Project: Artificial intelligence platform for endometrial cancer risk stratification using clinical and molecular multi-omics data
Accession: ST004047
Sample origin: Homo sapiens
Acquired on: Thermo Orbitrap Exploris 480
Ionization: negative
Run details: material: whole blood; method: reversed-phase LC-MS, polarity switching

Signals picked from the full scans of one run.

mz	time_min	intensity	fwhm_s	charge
335.649	6.23	4.2e6	5	2
555.025	6.23	2.7e6	8	1
415.124	6.23	1.3e6	5	1
133.066	6.23	1.3e6	4	-
629.354	6.23	8.5e5	4	1
672.306	6.23	8.4e5	5	1
420.085	6.23	6.4e5	3	-
212.078	6.23	6.2e5	6	2
429.231	6.24	7.8e5	7	1
221.956	6.24	5.7e5	4	-
223.954	6.24	5.6e5	4	-
154.991	6.25	4.1e6	3	1
605.238	6.25	1.9e6	4	1
483.224	6.25	7.6e5	3	-
627.219	6.25	6.3e5	4	-
514.284	6.26	1.4e6	4	1
341.197	6.26	6.1e5	5	-
183.139	6.27	1.6e6	4	1
352.086	6.27	1.1e6	4	-
215.129	6.28	3.1e6	4	1
484.733	6.28	1.0e6	6	2
260.007	6.28	9.6e5	9	-
541.009	6.28	5.7e5	11	-
291.083	6.29	1.2e6	3	-
626.354	6.29	8.4e5	4	-
481.208	6.29	7.6e5	8	-
340.000	6.29	7.4e5	3	-
262.620	6.30	4.8e6	9	2
163.076	6.30	2.4e6	4	1
345.228	6.30	7.4e5	4	-
222.114	6.31	2.5e6	4	1
446.291	6.31	1.3e6	5	1
443.171	6.31	9.8e5	5	1
199.134	6.31	6.6e5	5	-
171.139	6.32	6.3e6	4	1
280.097	6.32	2.5e6	9	-
157.087	6.32	2.0e6	5	1
232.059	6.32	1.8e6	10	2
237.113	6.32	1.7e6	4	-
336.657	6.32	1.7e6	6	2
193.123	6.32	1.2e6	4	-
448.307	6.32	1.0e6	5	1
268.080	6.32	6.5e5	4	-
173.118	6.32	6.5e5	4	-
201.113	6.32	6.4e5	5	-
259.095	6.32	5.7e5	4	-
415.197	6.34	5.3e6	4	1
443.211	6.34	1.8e6	5	1
437.179	6.34	1.1e6	3	1
415.216	6.34	8.9e5	5	1
511.217	6.34	7.1e5	5	-
221.082	6.35	1.6e6	4	1
335.126	6.35	1.3e6	5	1
663.230	6.35	5.9e5	5	1
116.928	6.36	4.7e6	21	-
225.149	6.36	3.5e6	3	1
324.179	6.36	3.4e6	3	1
629.225	6.36	2.7e6	5	1
201.025	6.36	1.9e6	25	-
507.223	6.36	1.3e6	5	1
327.154	6.36	1.3e6	3	-
300.135	6.36	9.3e5	3	-
797.661	6.36	9.0e5	4	-
643.370	6.36	7.5e5	5	-
331.191	6.36	7.5e5	5	1
224.166	6.36	7.4e5	3	-
149.061	6.36	6.8e5	4	-
310.163	6.36	6.8e5	3	-
346.160	6.36	6.7e5	3	-
280.599	6.36	6.3e5	9	-
226.181	6.37	2.0e6	4	1
289.169	6.37	1.7e6	4	-
286.202	6.37	1.6e6	4	-
316.188	6.37	1.5e6	4	1
359.080	6.37	1.4e6	4	1
313.213	6.37	1.1e6	3	1
211.036	6.37	1.1e6	4	-
407.280	6.37	7.2e5	5	1
187.134	6.37	6.0e5	5	-
229.144	6.37	5.5e5	4	-
365.143	6.38	2.3e6	4	1
310.658	6.38	9.5e5	11	2
441.176	6.38	7.6e5	4	-
263.628	6.39	3.3e6	5	2
515.286	6.39	2.2e6	5	1
189.056	6.39	7.9e5	3	-
421.155	6.40	2.9e6	4	1
505.265	6.40	2.6e6	4	1
223.098	6.40	1.8e6	3	1
267.124	6.40	1.2e6	5	1
387.185	6.40	9.7e5	4	1
179.108	6.40	7.8e5	3	-
451.070	6.40	7.7e5	4	1
527.247	6.40	6.5e5	4	-
277.144	6.40	6.3e5	4	-
442.191	6.40	5.9e5	3	1
227.129	6.41	4.7e6	9	1
249.111	6.41	9.7e5	9	-
252.197	6.41	8.4e5	4	-
527.220	6.42	1.5e6	7	2
183.139	6.42	1.4e6	6	1
231.051	6.42	1.2e6	9	2
213.086	6.43	3.2e6	6	2
301.119	6.43	1.6e6	5	-
427.179	6.43	1.2e6	6	1
173.118	6.43	9.7e5	4	-
271.155	6.43	6.5e5	5	-
353.160	6.45	1.1e6	4	-
431.119	6.45	7.6e5	8	1
491.229	6.45	7.5e5	5	-
394.169	6.45	5.5e5	3	-
319.663	6.46	1.5e6	4	2
427.197	6.46	9.3e5	4	1
640.333	6.46	7.0e5	5	1
343.662	6.46	5.9e5	5	2
302.661	6.47	5.8e6	5	2
464.302	6.47	5.5e6	4	1
499.291	6.47	1.9e6	4	1
498.178	6.47	1.5e6	4	1
451.177	6.47	1.3e6	4	1
349.112	6.47	6.9e5	3	-
606.328	6.47	5.6e5	5	-
495.203	6.48	2.1e6	4	1
312.127	6.48	1.5e6	4	1
454.152	6.48	1.5e6	4	1
446.291	6.48	1.4e6	5	1
411.185	6.48	1.2e6	9	1
213.150	6.48	1.2e6	4	-
278.916	6.48	7.2e5	4	-
295.839	6.48	6.9e5	5	-
121.029	6.49	3.9e6	14	-
174.002	6.49	7.7e5	13	-
280.613	6.50	1.4e6	5	2
188.111	6.50	1.3e6	4	-
197.118	6.50	5.8e5	4	-
247.072	6.51	1.2e6	7	-
329.233	6.52	2.9e6	5	1
180.103	6.52	1.2e6	3	-
199.134	6.52	9.8e5	4	-
378.102	6.52	7.2e5	5	1
381.138	6.53	5.7e5	4	-
327.652	6.55	1.8e6	6	2
515.286	6.55	1.3e6	5	-
287.612	6.55	1.1e6	7	-
509.276	6.55	5.9e5	5	1
211.134	6.56	1.9e6	9	-
331.176	6.56	1.6e6	4	1
269.078	6.56	1.2e6	5	-
273.111	6.58	2.1e6	4	-
429.195	6.58	1.5e6	5	1
550.246	6.58	8.9e5	7	-
471.312	6.58	7.0e5	3	-
495.260	6.58	5.6e5	6	-
115.921	6.59	5.3e6	82	-
528.264	6.59	2.0e6	5	1
207.139	6.59	2.0e6	4	-
583.312	6.59	1.7e6	6	1
530.310	6.59	1.5e6	5	-
514.285	6.59	1.3e6	3	-
281.139	6.59	1.0e6	3	-
507.083	6.59	7.5e5	5	-
493.245	6.59	6.1e5	5	-
274.192	6.60	3.6e6	4	1
710.388	6.60	1.5e6	3	-
359.051	6.60	1.1e6	4	-
647.235	6.60	9.7e5	4	-
273.145	6.60	8.5e5	3	-
539.127	6.60	7.9e5	3	-
301.203	6.60	7.4e5	5	-
732.370	6.60	7.0e5	3	-
337.060	6.60	6.5e5	4	-
411.065	6.60	6.2e5	7	-
347.186	6.61	3.7e6	4	1
346.052	6.61	3.2e6	5	1
297.051	6.61	3.0e6	4	-
221.082	6.61	1.9e6	4	-
319.033	6.61	1.7e6	5	-
277.048	6.61	1.7e6	5	-
829.200	6.61	1.7e6	3	-
177.092	6.61	1.6e6	4	-
807.218	6.61	1.5e6	3	-
339.017	6.61	1.3e6	3	-
628.058	6.61	1.3e6	3	-
630.115	6.61	1.2e6	3	-
321.095	6.61	1.1e6	4	-
412.211	6.61	1.1e6	7	2
606.076	6.61	9.9e5	4	-
321.083	6.61	9.3e5	4	-
727.330	6.61	8.7e5	3	-
561.111	6.61	8.1e5	3	-
299.048	6.61	7.5e5	3	-
533.284	6.61	6.1e5	4	-
415.216	6.62	4.7e6	5	1
83.025	6.62	3.4e6	41	-
425.080	6.62	1.8e6	5	1
183.103	6.62	1.7e6	5	-
291.083	6.62	1.6e6	4	-
373.132	6.62	1.5e6	4	-
329.062	6.62	1.2e6	5	-
405.264	6.62	1.2e6	6	-
